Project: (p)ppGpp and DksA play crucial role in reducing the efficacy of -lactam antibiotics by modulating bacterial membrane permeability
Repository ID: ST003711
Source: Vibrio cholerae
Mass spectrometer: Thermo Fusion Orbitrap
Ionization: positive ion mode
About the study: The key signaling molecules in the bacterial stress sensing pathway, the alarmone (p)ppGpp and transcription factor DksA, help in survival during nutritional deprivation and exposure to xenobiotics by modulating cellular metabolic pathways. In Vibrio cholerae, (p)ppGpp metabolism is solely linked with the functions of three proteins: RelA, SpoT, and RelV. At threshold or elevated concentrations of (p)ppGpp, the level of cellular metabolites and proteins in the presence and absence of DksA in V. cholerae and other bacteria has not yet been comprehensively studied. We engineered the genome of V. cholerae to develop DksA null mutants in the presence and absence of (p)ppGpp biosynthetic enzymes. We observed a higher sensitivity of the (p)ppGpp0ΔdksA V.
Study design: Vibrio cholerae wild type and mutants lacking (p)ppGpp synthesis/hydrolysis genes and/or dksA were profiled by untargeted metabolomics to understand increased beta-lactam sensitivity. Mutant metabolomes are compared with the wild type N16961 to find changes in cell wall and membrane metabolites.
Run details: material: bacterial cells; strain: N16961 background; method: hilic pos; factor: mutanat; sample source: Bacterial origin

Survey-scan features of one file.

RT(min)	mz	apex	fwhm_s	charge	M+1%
5.38	708.3509	6.7e3	23	-	-
5.38	690.3797	6.1e3	20	-	-
5.38	660.4289	5.3e3	11	-	-
5.41	239.1060	5.8e4	7	-	-
5.41	199.1805	4.8e4	69	-	-
5.41	148.0605	4.1e4	16	-	-
5.41	244.7869	2.9e4	57	-	-
5.41	277.0619	2.5e4	7	-	-
5.41	138.0550	2.2e4	11	-	-
5.41	117.1387	1.9e4	115	-	-
5.41	248.7814	1.3e4	41	-	-
5.41	694.3740	1.2e4	20	-	-
5.41	170.8544	1.1e4	43	-	-
5.41	130.0499	8.4e3	18	-	-
5.41	634.4184	8.1e3	52	-	-
5.41	540.5174	7.7e3	32	-	-
5.41	710.3481	6.9e3	18	-	-
5.41	571.5308	6.6e3	20	-	-
5.41	417.2346	6.3e3	27	-	-
5.41	490.5480	6.2e3	46	-	-
5.41	474.5739	6.0e3	46	-	-
5.41	297.9047	5.5e3	9	-	-
5.41	553.3688	5.5e3	12	-	-
5.44	148.0969	3.4e4	11	-	-
5.44	246.7840	2.7e4	61	-	-
5.44	322.7140	2.4e4	43	-	-
5.44	198.0761	2.1e4	11	-	-
5.44	300.9278	1.9e4	7	-	-
5.44	479.1874	1.3e4	7	-	-
5.44	118.1227	1.1e4	30	-	-
5.44	289.7772	1.1e4	57	-	-
5.44	155.0816	1.1e4	12	-	-
5.44	448.7930	9.4e3	7	-	-
5.44	269.1608	9.2e3	20	-	-
5.44	525.2806	6.5e3	14	-	-
5.44	450.6107	6.1e3	28	-	-
5.44	246.1449	6.1e3	11	-	-
5.44	269.2112	5.1e3	20	-	-
5.47	206.0482	3.7e4	9	-	-
5.47	262.9719	2.8e4	7	-	-
5.47	322.2952	2.6e4	354	-	-
5.47	193.9980	1.9e4	11	-	-
5.47	228.0867	1.7e4	11	-	-
5.47	219.0266	1.3e4	12	-	-
5.47	528.5377	1.2e4	39	-	-
5.47	302.3054	8.2e3	21	-	-
5.47	548.5065	7.6e3	48	-	-
5.47	448.2901	6.0e3	12	-	-
5.47	178.0241	5.8e3	7	-	-
5.47	135.0680	5.3e3	9	-	-
5.47	712.3458	5.3e3	21	-	-
5.50	129.1023	6.2e4	7	-	-
5.50	136.0758	5.9e4	9	-	-
5.50	165.0546	5.6e4	9	-	-
5.50	96.9219	2.3e4	66	-	-
5.50	202.1438	2.2e4	5	-	-
5.50	257.9929	1.6e4	9	-	-
5.50	279.0388	1.2e4	14	-	-
5.50	123.0441	1.2e4	11	-	-
5.50	223.1189	1.2e4	7	-	-
5.50	150.0550	1.1e4	9	-	-
5.50	421.6683	1.0e4	50	-	-
5.50	409.2716	6.4e3	37	-	-
5.50	366.8919	6.2e3	21	-	-
5.50	534.2910	5.4e3	20	-	-
5.50	191.1040	5.1e3	16	-	-
5.53	199.1077	2.4e4	11	-	-
5.53	148.0394	1.9e4	11	-	-
5.53	203.0217	1.9e4	11	-	-
5.53	331.9256	1.2e4	9	-	-
5.53	315.9516	1.1e4	9	-	-
5.53	328.9269	9.8e3	11	-	-
5.53	256.9825	9.6e3	11	-	-
5.53	185.9952	9.4e3	11	-	-
5.53	232.0007	7.3e3	7	-	-
5.53	266.1136	7.1e3	9	-	-
5.53	368.8890	6.7e3	9	-	-
5.53	330.9240	6.6e3	12	-	-
5.53	333.9231	6.5e3	7	-	-
5.53	244.1656	5.7e3	9	-	-
5.56	263.0697	7.4e4	9	-	-
5.56	205.1183	1.7e4	7	-	-
5.56	153.1023	1.5e4	9	-	-
5.56	169.0374	8.5e3	131	-	-
5.56	248.8376	7.1e3	32	-	-
5.56	306.7400	5.9e3	39	-	-
5.56	622.6947	5.7e3	7	-	-
5.59	165.0509	5.7e4	61	-	-
5.59	396.9021	4.6e4	9	-	-
5.59	134.1176	3.8e4	9	-	-
5.59	306.9956	3.8e4	9	-	-
5.59	70.0653	3.1e4	11	-	-
5.59	380.9282	2.6e4	9	-	-
5.59	269.0396	2.3e4	9	-	-
5.59	470.8347	2.2e4	9	-	-
5.59	472.8320	1.9e4	7	-	-
5.59	175.1441	1.8e4	7	-	-
5.59	191.9824	1.7e4	7	-	-
5.59	398.8997	1.7e4	9	-	-
5.59	454.8607	1.6e4	9	-	-
